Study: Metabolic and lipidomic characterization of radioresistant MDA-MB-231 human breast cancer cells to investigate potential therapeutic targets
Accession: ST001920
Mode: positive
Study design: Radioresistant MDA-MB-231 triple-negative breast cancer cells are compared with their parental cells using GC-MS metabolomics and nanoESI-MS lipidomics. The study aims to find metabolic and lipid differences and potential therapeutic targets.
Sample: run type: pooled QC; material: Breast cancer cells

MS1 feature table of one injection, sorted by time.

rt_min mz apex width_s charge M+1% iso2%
0.90 1041.6 2.1e4 4 - - -
0.90 775.6 2.1e4 9 - - -
0.90 1055.6 2.1e4 4 1 77 -
0.90 799.1 1.9e4 4 - - -
0.90 1033.0 1.9e4 9 - - -
0.90 1044.6 1.8e4 2 - - -
0.90 735.7 1.7e4 2 - - -
0.90 832.9 2.9e4 6 - - -
0.90 758.1 2.8e4 2 - - -
0.90 508.6 2.7e4 5 - - -
0.90 774.5 2.6e4 4 - - -
0.90 611.8 2.4e4 4 - - -
0.90 833.3 2.3e4 2 - - -
0.90 822.4 2.3e4 5 - - -
0.90 780.5 1.9e4 2 - - -
0.90 943.8 1.9e4 4 - - -
0.90 480.6 1.9e4 5 - - -
0.90 766.4 1.8e4 6 - - -
0.90 606.0 1.8e4 1 - - -
0.90 837.2 1.7e4 2 - - -
0.91 595.4 3.1e4 1 - - -
0.91 718.4 3.1e4 2 - - -
0.91 719.8 2.3e4 2 - - -
0.91 797.6 2.3e4 6 - - -
0.91 616.7 2.2e4 4 - - -
0.91 641.2 2.2e4 6 - - -
0.91 783.6 2.2e4 5 - - -
0.91 821.4 2.1e4 7 - - -
0.91 592.8 3.5e4 7 1 47 -
0.91 615.0 3.1e4 4 - - -
0.91 593.8 2.7e4 8 - - -
0.91 598.8 2.3e4 7 - - -
0.91 707.5 2.2e4 2 - - -
0.91 747.4 2.1e4 2 - - -
0.91 669.4 2.1e4 1 - - -
0.91 606.8 2.1e4 12 - - -
0.91 773.1 2.0e4 2 - - -
0.91 608.0 1.8e4 3 - - -
0.91 642.1 1.7e4 17 - - -
0.91 813.3 1.7e4 4 - - -
